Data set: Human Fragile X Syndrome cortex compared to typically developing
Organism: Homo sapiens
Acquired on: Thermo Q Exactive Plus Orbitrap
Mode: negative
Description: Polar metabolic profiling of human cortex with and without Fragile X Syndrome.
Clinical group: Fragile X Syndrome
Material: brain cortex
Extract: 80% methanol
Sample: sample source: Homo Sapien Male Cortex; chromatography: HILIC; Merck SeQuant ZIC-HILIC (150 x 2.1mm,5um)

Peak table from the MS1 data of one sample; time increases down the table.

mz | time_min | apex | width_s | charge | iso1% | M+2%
78.958 | 13.06 | 3.4e5 | 4 | - | - | -
94.992 | 13.06 | 1.1e5 | 118 | - | - | -
96.976 | 13.06 | 9.6e4 | 32 | - | - | -
121.028 | 13.08 | 3.1e5 | 260 | - | - | -
131.089 | 13.08 | 6.0e4 | 7 | - | - | -
174.954 | 13.16 | 1.4e5 | 111 | - | - | -
315.045 | 13.16 | 6.3e4 | 33 | - | - | -
116.070 | 13.18 | 3.0e5 | 7 | - | - | -
293.063 | 13.18 | 1.7e5 | 28 | 1 | 10 | 5
213.084 | 13.18 | 1.0e5 | 30 | - | - | -
211.060 | 13.18 | 6.1e4 | 29 | - | - | -
385.173 | 13.18 | 3.7e4 | 17 | - | - | -
251.053 | 13.18 | 3.2e4 | 31 | - | - | -
78.958 | 13.20 | 3.0e5 | 9 | - | - | -
156.077 | 13.20 | 2.5e5 | 23 | 1 | 8 | 7
114.055 | 13.20 | 2.3e5 | 49 | - | - | -
154.061 | 13.20 | 1.4e5 | 68 | - | - | -
253.077 | 13.20 | 8.5e4 | 31 | - | - | -
145.061 | 13.20 | 7.6e4 | 39 | - | - | -
384.192 | 13.20 | 5.5e4 | 19 | - | - | -
271.081 | 13.20 | 5.2e4 | 22 | - | - | -
196.057 | 13.20 | 4.6e4 | 28 | - | - | -
236.105 | 13.20 | 4.2e4 | 46 | - | - | -
89.026 | 13.20 | 3.9e4 | 14 | - | - | -
413.162 | 13.20 | 3.7e4 | 23 | - | - | -
445.193 | 13.20 | 3.5e4 | 16 | - | - | -
166.065 | 13.20 | 3.3e4 | 160 | - | - | -
489.159 | 13.21 | 4.1e4 | 22 | 1 | 15 | -
106.040 | 13.23 | 3.2e5 | 6 | - | - | -
143.107 | 13.23 | 2.3e5 | 13 | - | - | -
521.328 | 13.23 | 1.1e5 | 14 | 1 | 22 | -
233.924 | 13.23 | 6.6e4 | 81 | - | - | -
220.178 | 13.23 | 3.3e4 | 23 | - | - | -
178.059 | 13.25 | 3.1e5 | 29 | 1 | 7 | -
347.216 | 13.25 | 1.4e5 | 14 | - | - | -
174.101 | 13.25 | 1.1e5 | 26 | 1 | 11 | -
229.062 | 13.25 | 6.0e4 | 23 | - | - | -
565.294 | 13.25 | 5.0e4 | 17 | 1 | 22 | -
347.070 | 13.25 | 4.7e4 | 19 | - | - | -
259.160 | 13.25 | 3.2e4 | 25 | - | - | -
543.296 | 13.25 | 3.0e4 | 16 | 1 | 41 | 34
391.168 | 13.26 | 5.9e4 | 20 | - | - | -
235.079 | 13.30 | 1.4e5 | 33 | - | - | -
391.180 | 13.30 | 9.7e4 | 22 | - | - | -
370.202 | 13.30 | 8.8e4 | 19 | - | - | -
137.034 | 13.30 | 4.2e4 | 7 | - | - | -
258.082 | 13.30 | 3.7e4 | 20 | - | - | -
174.961 | 13.32 | 4.2e4 | 36 | - | - | -
136.050 | 13.32 | 3.7e4 | 6 | - | - | -
92.024 | 13.32 | 3.3e4 | 9 | - | - | -
315.033 | 13.32 | 3.1e4 | 33 | - | - | -
123.044 | 13.35 | 1.8e5 | 38 | - | - | -
155.946 | 13.35 | 1.4e5 | 82 | - | - | -
301.051 | 13.35 | 6.2e4 | 35 | - | - | -
145.050 | 13.35 | 5.1e4 | 13 | - | - | -
121.050 | 13.35 | 4.5e4 | 12 | - | - | -
157.051 | 13.35 | 3.3e4 | 12 | - | - | -
112.039 | 13.35 | 3.3e4 | 45 | - | - | -
258.157 | 13.40 | 3.0e5 | 28 | - | - | -
173.957 | 13.42 | 2.3e5 | 100 | - | - | -
234.921 | 13.45 | 4.3e4 | 61 | - | - | -
235.953 | 13.45 | 3.6e4 | 115 | - | - | -
319.049 | 13.45 | 3.1e4 | 26 | - | - | -
128.034 | 13.47 | 2.7e5 | 7 | - | - | -
116.070 | 13.49 | 3.1e5 | 9 | 1 | 6 | -
143.107 | 13.52 | 2.2e5 | 15 | - | - | -
94.992 | 13.52 | 1.1e5 | 9 | - | - | -
131.034 | 13.52 | 3.7e4 | 20 | - | - | -
78.958 | 13.54 | 3.0e5 | 9 | - | - | -
310.902 | 13.54 | 3.7e4 | 123 | - | - | -
116.927 | 13.57 | 1.3e5 | 19 | - | - | -
292.892 | 13.57 | 7.7e4 | 108 | - | - | -
313.931 | 13.57 | 5.1e4 | 66 | - | - | -
106.040 | 13.59 | 3.1e5 | 6 | - | - | -
133.991 | 13.59 | 3.4e4 | 160 | - | - | -
78.958 | 13.61 | 2.9e5 | 7 | - | - | -
121.040 | 13.61 | 1.3e5 | 92 | - | - | -
107.035 | 13.64 | 2.7e5 | 6 | - | - | -
109.039 | 13.64 | 1.7e5 | 23 | - | - | -
132.056 | 13.64 | 1.7e5 | 6 | - | - | -
90.970 | 13.64 | 1.5e5 | 22 | - | - | -
96.976 | 13.64 | 1.0e5 | 41 | - | - | -
145.051 | 13.64 | 9.3e4 | 4 | - | - | -
122.035 | 13.64 | 7.7e4 | 6 | - | - | -
118.040 | 13.64 | 7.5e4 | 6 | - | - | -
134.035 | 13.64 | 6.6e4 | 6 | - | - | -
136.050 | 13.64 | 6.2e4 | 6 | - | - | -
121.051 | 13.64 | 6.2e4 | 6 | - | - | -
133.051 | 13.64 | 6.2e4 | 6 | - | - | -
157.051 | 13.64 | 5.8e4 | 9 | - | - | -
175.062 | 13.64 | 5.6e4 | 6 | - | - | -
92.024 | 13.64 | 5.0e4 | 9 | - | - | -
150.066 | 13.64 | 4.9e4 | 15 | - | - | -
162.066 | 13.64 | 4.6e4 | 6 | - | - | -
124.050 | 13.64 | 3.8e4 | 6 | - | - | -
147.067 | 13.64 | 3.4e4 | 7 | - | - | -
81.044 | 13.64 | 3.4e4 | 17 | - | - | -
187.061 | 13.64 | 3.2e4 | 6 | - | - | -
189.077 | 13.64 | 3.1e4 | 6 | - | - | -
116.070 | 13.66 | 3.0e5 | 13 | 1 | 7 | -
131.034 | 13.66 | 7.2e4 | 6 | - | - | -
118.050 | 13.66 | 4.2e4 | 103 | - | - | -
148.043 | 13.66 | 3.8e4 | 89 | - | - | -
435.045 | 13.71 | 1.0e5 | 18 | 1 | 18 | -
143.107 | 13.74 | 2.3e5 | 9 | - | - | -
196.928 | 13.74 | 4.0e4 | 77 | - | - | -
224.915 | 13.76 | 4.5e4 | 79 | - | - | -
198.923 | 13.76 | 3.6e4 | 98 | - | - | -
116.070 | 13.81 | 2.4e5 | 6 | - | - | -
116.927 | 13.83 | 1.4e5 | 16 | - | - | -
209.009 | 13.88 | 2.9e4 | 39 | - | - | -
210.931 | 13.91 | 3.7e4 | 64 | - | - | -
116.927 | 13.93 | 2.1e5 | 6 | - | - | -
158.943 | 13.93 | 5.5e4 | 70 | - | - | -
286.912 | 13.96 | 4.3e4 | 77 | - | - | -
303.204 | 13.96 | 3.0e4 | 48 | - | - | -
166.053 | 14.00 | 3.5e5 | 73 | - | - | -
116.070 | 14.00 | 3.4e5 | 13 | - | - | -
143.107 | 14.00 | 2.3e5 | 10 | - | - | -
208.934 | 14.00 | 9.0e4 | 123 | - | - | -
81.044 | 14.00 | 3.4e4 | 15 | - | - | -
121.051 | 14.03 | 3.3e4 | 10 | - | - | -
74.992 | 14.05 | 1.5e5 | 18 | - | - | -
116.927 | 14.08 | 2.9e5 | 9 | - | - | -
201.113 | 14.08 | 3.0e4 | 60 | - | - | -
122.966 | 14.10 | 8.9e4 | 55 | - | - | -
121.051 | 14.15 | 6.6e4 | 6 | - | - | -
134.035 | 14.15 | 6.1e4 | 13 | - | - | -
118.040 | 14.15 | 5.9e4 | 10 | - | - | -
130.040 | 14.15 | 5.5e4 | 16 | - | - | -
122.035 | 14.15 | 5.5e4 | 15 | - | - | -
105.045 | 14.15 | 4.8e4 | 32 | - | - | -
133.051 | 14.15 | 3.9e4 | 15 | - | - | -
186.078 | 14.15 | 3.9e4 | 9 | - | - | -
189.077 | 14.15 | 3.5e4 | 12 | - | - | -
175.062 | 14.15 | 3.5e4 | 15 | - | - | -
95.024 | 14.15 | 3.5e4 | 34 | - | - | -
147.067 | 14.15 | 3.4e4 | 15 | - | - | -
201.077 | 14.15 | 3.1e4 | 10 | - | - | -
93.008 | 14.15 | 3.0e4 | 9 | - | - | -
143.107 | 14.18 | 2.3e5 | 7 | - | - | -
166.053 | 14.20 | 3.5e5 | 7 | - | - | -
116.070 | 14.20 | 2.5e5 | 7 | - | - | -
88.039 | 14.25 | 3.5e5 | 9 | - | - | -
114.055 | 14.27 | 1.8e5 | 13 | - | - | -
96.976 | 14.27 | 9.1e4 | 83 | - | - | -
150.066 | 14.27 | 3.7e4 | 7 | - | - | -
143.107 | 14.30 | 2.4e5 | 20 | - | - | -
96.968 | 14.32 | 2.5e5 | 37 | - | - | -
121.050 | 14.35 | 6.2e4 | 6 | - | - | -
213.143 | 14.37 | 3.0e4 | 44 | - | - | -
128.034 | 14.39 | 3.5e5 | 132 | - | - | -
116.070 | 14.39 | 2.9e5 | 13 | 1 | 6 | -
131.034 | 14.39 | 5.3e4 | 20 | - | - | -
129.091 | 14.42 | 2.0e5 | 135 | - | - | -
144.110 | 14.42 | 3.1e4 | 85 | - | - | -
74.992 | 14.47 | 1.7e5 | 26 | - | - | -
134.035 | 14.47 | 5.4e4 | 9 | - | - | -
150.066 | 14.47 | 3.5e4 | 16 | - | - | -
121.051 | 14.49 | 4.2e4 | 9 | - | - | -
129.091 | 14.52 | 1.7e5 | 6 | - | - | -
254.982 | 14.54 | 3.0e5 | 19 | 1 | 6 | 6
116.070 | 14.54 | 2.8e5 | 9 | - | - | -
123.044 | 14.56 | 1.8e5 | 98 | - | - | -
131.035 | 14.56 | 5.9e4 | 9 | - | - | -
138.940 | 14.56 | 3.2e4 | 73 | - | - | -
175.024 | 14.59 | 3.1e4 | 32 | - | - | -
107.035 | 14.61 | 1.8e5 | 7 | - | - | -
133.051 | 14.61 | 3.7e4 | 16 | - | - | -
186.078 | 14.61 | 3.1e4 | 9 | - | - | -
145.051 | 14.64 | 6.9e4 | 10 | - | - | -
122.035 | 14.64 | 5.9e4 | 10 | - | - | -
130.040 | 14.64 | 4.3e4 | 7 | - | - | -
175.062 | 14.64 | 3.2e4 | 6 | - | - | -
110.035 | 14.64 | 3.2e4 | 26 | - | - | -
78.958 | 14.71 | 2.0e5 | 6 | - | - | -
122.966 | 14.71 | 8.7e4 | 96 | - | - | -
122.032 | 14.71 | 3.4e4 | 114 | - | - | -
121.050 | 14.71 | 3.1e4 | 6 | - | - | -
107.933 | 14.74 | 3.2e4 | 44 | - | - | -
192.919 | 14.74 | 3.2e4 | 98 | - | - | -
116.070 | 14.76 | 3.5e5 | 15 | 1 | 6 | -
125.899 | 14.78 | 3.2e4 | 16 | - | - | -
143.107 | 14.81 | 2.4e5 | 12 | - | - | -
74.992 | 14.86 | 1.6e5 | 51 | - | - | -
150.066 | 14.86 | 4.2e4 | 7 | - | - | -
145.050 | 14.88 | 4.0e4 | 10 | - | - | -
121.051 | 14.88 | 3.1e4 | 9 | - | - | -
131.034 | 14.91 | 4.4e4 | 7 | - | - | -
78.958 | 14.95 | 2.0e5 | 18 | - | - | -
176.894 | 15.00 | 3.0e4 | 13 | - | - | -
83.024 | 15.03 | 2.5e5 | 15 | - | - | -
82.028 | 15.03 | 1.3e5 | 44 | - | - | -
123.901 | 15.03 | 8.4e4 | 99 | - | - | -
110.035 | 15.03 | 7.5e4 | 15 | - | - | -
81.044 | 15.03 | 7.0e4 | 16 | - | - | -
135.029 | 15.03 | 4.5e4 | 7 | - | - | -
113.034 | 15.03 | 3.9e4 | 18 | - | - | -
174.040 | 15.05 | 2.9e5 | 6 | - | - | -
132.867 | 15.05 | 5.8e4 | 15 | - | - | -
134.864 | 15.05 | 4.1e4 | 6 | - | - | -
146.045 | 15.05 | 3.9e4 | 6 | - | - | -
140.045 | 15.05 | 3.5e4 | 12 | - | - | -
357.062 | 15.05 | 3.5e4 | 3 | - | - | -
116.958 | 15.08 | 4.0e4 | 32 | - | - | -
133.013 | 15.08 | 3.3e4 | 25 | - | - | -
138.066 | 15.10 | 4.7e4 | 13 | - | - | -
86.023 | 15.10 | 4.6e4 | 16 | - | - | -
127.050 | 15.10 | 3.1e4 | 23 | - | - | -
193.072 | 15.10 | 3.0e4 | 10 | - | - | -
145.051 | 15.13 | 2.6e5 | 18 | - | - | -
122.035 | 15.13 | 2.4e5 | 13 | - | - | -
131.035 | 15.13 | 2.4e5 | 7 | - | - | -
148.051 | 15.13 | 2.3e5 | 22 | - | - | -
134.035 | 15.13 | 2.0e5 | 22 | - | - | -
121.051 | 15.13 | 1.8e5 | 13 | - | - | -
121.040 | 15.13 | 1.7e5 | 15 | - | - | -
90.008 | 15.13 | 1.6e5 | 13 | - | - | -
120.056 | 15.13 | 1.6e5 | 23 | - | - | -
130.040 | 15.13 | 1.5e5 | 9 | - | - | -
171.067 | 15.13 | 1.4e5 | 25 | - | - | -
133.051 | 15.13 | 1.3e5 | 13 | - | - | -
92.024 | 15.13 | 1.3e5 | 29 | - | - | -
175.062 | 15.13 | 1.2e5 | 13 | - | - | -
150.066 | 15.13 | 1.1e5 | 20 | - | - | -
108.019 | 15.13 | 1.0e5 | 18 | - | - | -
160.051 | 15.13 | 1.0e5 | 16 | - | - | -
162.066 | 15.13 | 9.4e4 | 22 | - | - | -
147.067 | 15.13 | 9.4e4 | 23 | - | - | -
187.062 | 15.13 | 8.8e4 | 13 | - | - | -
149.046 | 15.13 | 8.6e4 | 18 | - | - | -
161.046 | 15.13 | 8.6e4 | 13 | - | - | -
82.040 | 15.13 | 8.5e4 | 16 | - | - | -
202.073 | 15.13 | 8.4e4 | 18 | - | - | -
173.046 | 15.13 | 8.1e4 | 13 | - | - | -
172.062 | 15.13 | 7.7e4 | 13 | - | - | -
137.035 | 15.13 | 7.0e4 | 37 | - | - | -
152.046 | 15.13 | 6.4e4 | 13 | - | - | -
116.024 | 15.13 | 6.0e4 | 12 | - | - | -
164.046 | 15.13 | 5.9e4 | 20 | - | - | -
190.073 | 15.13 | 5.9e4 | 22 | - | - | -
198.078 | 15.13 | 5.9e4 | 22 | - | - | -
146.071 | 15.13 | 5.5e4 | 26 | - | - | -
216.089 | 15.13 | 5.1e4 | 13 | - | - | -
166.061 | 15.13 | 4.7e4 | 16 | - | - | -
135.030 | 15.13 | 4.6e4 | 13 | - | - | -
97.039 | 15.13 | 4.6e4 | 18 | - | - | -
135.055 | 15.13 | 4.6e4 | 22 | - | - | -
123.019 | 15.13 | 4.6e4 | 18 | - | - | -
184.062 | 15.13 | 4.5e4 | 22 | - | - | -
94.029 | 15.13 | 4.4e4 | 38 | - | - | -
99.019 | 15.13 | 4.3e4 | 15 | - | - | -
188.057 | 15.13 | 4.3e4 | 7 | - | - | -
200.057 | 15.13 | 4.3e4 | 15 | - | - | -
174.066 | 15.13 | 4.2e4 | 12 | - | - | -
225.089 | 15.13 | 4.1e4 | 6 | - | - | -
210.078 | 15.13 | 4.1e4 | 12 | - | - | -
151.050 | 15.13 | 4.0e4 | 28 | - | - | -
196.062 | 15.13 | 3.9e4 | 7 | - | - | -
156.056 | 15.13 | 3.8e4 | 6 | - | - | -
183.067 | 15.13 | 3.7e4 | 10 | - | - | -
200.093 | 15.13 | 3.7e4 | 12 | - | - | -
191.057 | 15.13 | 3.6e4 | 12 | - | - | -
139.050 | 15.13 | 3.4e4 | 25 | - | - | -
174.078 | 15.13 | 3.3e4 | 13 | - | - | -
112.039 | 15.13 | 3.3e4 | 54 | - | - | -
229.084 | 15.13 | 3.3e4 | 7 | - | - | -
176.046 | 15.13 | 3.3e4 | 6 | - | - | -
203.093 | 15.13 | 3.1e4 | 13 | - | - | -
136.051 | 15.15 | 2.0e5 | 16 | - | - | -
91.029 | 15.15 | 2.0e5 | 35 | - | - | -
157.051 | 15.15 | 1.9e5 | 7 | - | - | -
118.040 | 15.15 | 1.7e5 | 12 | - | - | -
163.062 | 15.15 | 1.6e5 | 28 | - | - | -
105.045 | 15.15 | 1.5e5 | 15 | - | - | -
159.067 | 15.15 | 1.3e5 | 23 | - | - | -
107.024 | 15.15 | 1.2e5 | 22 | - | - | -
124.050 | 15.15 | 1.1e5 | 13 | - | - | -
93.008 | 15.15 | 1.0e5 | 7 | - | - | -
189.077 | 15.15 | 9.9e4 | 22 | - | - | -
186.078 | 15.15 | 9.2e4 | 23 | - | - | -
123.055 | 15.15 | 9.2e4 | 35 | - | - | -
133.040 | 15.15 | 8.5e4 | 9 | - | - | -
119.024 | 15.15 | 8.4e4 | 13 | - | - | -
146.035 | 15.15 | 8.0e4 | 20 | - | - | -
177.077 | 15.15 | 7.6e4 | 22 | - | - | -
144.056 | 15.15 | 6.6e4 | 23 | - | - | -
178.061 | 15.15 | 6.5e4 | 12 | - | - | -
201.077 | 15.15 | 6.1e4 | 19 | - | - | -
150.030 | 15.15 | 5.5e4 | 20 | - | - | -
158.046 | 15.15 | 4.9e4 | 12 | - | - | -
110.024 | 15.15 | 4.3e4 | 18 | - | - | -
213.089 | 15.15 | 4.2e4 | 7 | - | - | -
199.062 | 15.15 | 3.7e4 | 7 | - | - | -
108.055 | 15.15 | 3.6e4 | 15 | - | - | -
138.030 | 15.15 | 3.3e4 | 6 | - | - | -
169.051 | 15.15 | 3.3e4 | 9 | - | - | -
96.055 | 15.15 | 3.1e4 | 12 | - | - | -
162.078 | 15.15 | 3.0e4 | 7 | - | - | -
142.040 | 15.15 | 3.0e4 | 6 | - | - | -
122.024 | 15.15 | 3.0e4 | 28 | - | - | -
232.084 | 15.15 | 3.0e4 | 3 | - | - | -
161.082 | 15.15 | 3.0e4 | 10 | - | - | -
90.026 | 15.27 | 1.9e5 | 76 | - | - | -
116.070 | 15.30 | 2.7e5 | 37 | - | - | -
131.035 | 15.30 | 1.9e5 | 7 | - | - | -
121.040 | 15.30 | 1.6e5 | 19 | - | - | -
228.089 | 15.30 | 4.3e4 | 9 | - | - | -
188.954 | 15.30 | 3.5e4 | 115 | - | - | -
118.050 | 15.30 | 3.5e4 | 18 | - | - | -
255.100 | 15.30 | 3.2e4 | 13 | - | - | -
226.073 | 15.30 | 3.2e4 | 3 | - | - | -
243.100 | 15.30 | 3.0e4 | 3 | - | - | -
78.958 | 15.32 | 1.9e5 | 29 | - | - | -
114.018 | 15.37 | 3.0e4 | 41 | - | - | -
117.927 | 15.39 | 1.5e5 | 61 | - | - | -
143.107 | 15.42 | 2.4e5 | 19 | - | - | -
152.045 | 15.42 | 4.3e4 | 18 | - | - | -
135.030 | 15.42 | 3.1e4 | 12 | - | - | -
174.066 | 15.42 | 3.1e4 | 13 | - | - | -
145.061 | 15.47 | 3.2e4 | 32 | - | - | -
109.039 | 15.49 | 2.7e5 | 18 | - | - | -
145.051 | 15.49 | 1.8e5 | 12 | - | - | -
131.035 | 15.49 | 9.3e4 | 6 | - | - | -
117.927 | 15.52 | 1.8e5 | 6 | - | - | -
162.959 | 15.52 | 1.3e5 | 149 | - | - | -
88.039 | 15.54 | 3.3e5 | 7 | - | - | -
129.091 | 15.54 | 1.8e5 | 31 | - | - | -
94.992 | 15.61 | 2.2e5 | 12 | - | - | -
88.039 | 15.64 | 3.0e5 | 6 | - | - | -
132.056 | 15.64 | 2.1e5 | 10 | - | - | -
78.958 | 15.64 | 1.7e5 | 9 | - | - | -
131.035 | 15.64 | 1.0e5 | 6 | - | - | -
177.077 | 15.64 | 3.6e4 | 6 | - | - | -
146.035 | 15.64 | 3.5e4 | 6 | - | - | -
93.008 | 15.64 | 3.4e4 | 6 | - | - | -
116.024 | 15.64 | 3.3e4 | 6 | - | - | -
143.107 | 15.69 | 2.4e5 | 13 | - | - | -
117.927 | 15.78 | 2.4e5 | 20 | - | - | -
121.051 | 15.78 | 6.8e4 | 7 | - | - | -
175.062 | 15.78 | 4.4e4 | 6 | - | - | -
147.067 | 15.78 | 4.2e4 | 6 | - | - | -
112.039 | 15.78 | 3.1e4 | 12 | - | - | -
187.062 | 15.78 | 3.1e4 | 6 | - | - | -
189.077 | 15.78 | 3.0e4 | 6 | - | - | -
96.968 | 15.86 | 1.7e5 | 19 | - | - | -
121.028 | 15.88 | 2.8e5 | 23 | 1 | 10 | -
129.091 | 15.88 | 1.9e5 | 15 | - | - | -
78.958 | 15.88 | 1.6e5 | 10 | - | - | -
128.034 | 15.91 | 2.4e5 | 25 | 1 | 6 | -
94.992 | 15.93 | 2.4e5 | 9 | - | - | -
78.958 | 15.95 | 1.4e5 | 7 | - | - | -
145.051 | 16.00 | 5.6e4 | 13 | - | - | -
148.043 | 16.03 | 4.0e4 | 20 | - | - | -
155.107 | 16.03 | 3.1e4 | 26 | - | - | -
143.107 | 16.05 | 2.4e5 | 10 | - | - | -
89.020 | 16.05 | 3.2e4 | 15 | - | - | -
166.053 | 16.08 | 3.5e5 | 29 | - | - | -
116.070 | 16.08 | 2.5e5 | 25 | 1 | 7 | -
133.051 | 16.08 | 3.0e4 | 13 | - | - | -
78.958 | 16.10 | 1.5e5 | 12 | - | - | -
96.984 | 16.12 | 2.9e4 | 6 | - | - | -
194.914 | 16.15 | 3.1e4 | 19 | - | - | -
96.968 | 16.17 | 1.6e5 | 26 | - | - | -
88.039 | 16.20 | 3.4e5 | 12 | - | - | -
143.107 | 16.20 | 2.5e5 | 7 | - | - | -
99.925 | 16.20 | 9.2e4 | 54 | - | - | -
110.035 | 16.27 | 3.4e4 | 10 | - | - | -
94.992 | 16.30 | 2.7e5 | 22 | - | - | -
78.958 | 16.30 | 1.3e5 | 6 | - | - | -
78.958 | 16.39 | 1.4e5 | 6 | - | - | -
194.895 | 16.39 | 3.5e4 | 6 | - | - | -
143.107 | 16.42 | 2.5e5 | 12 | - | - | -
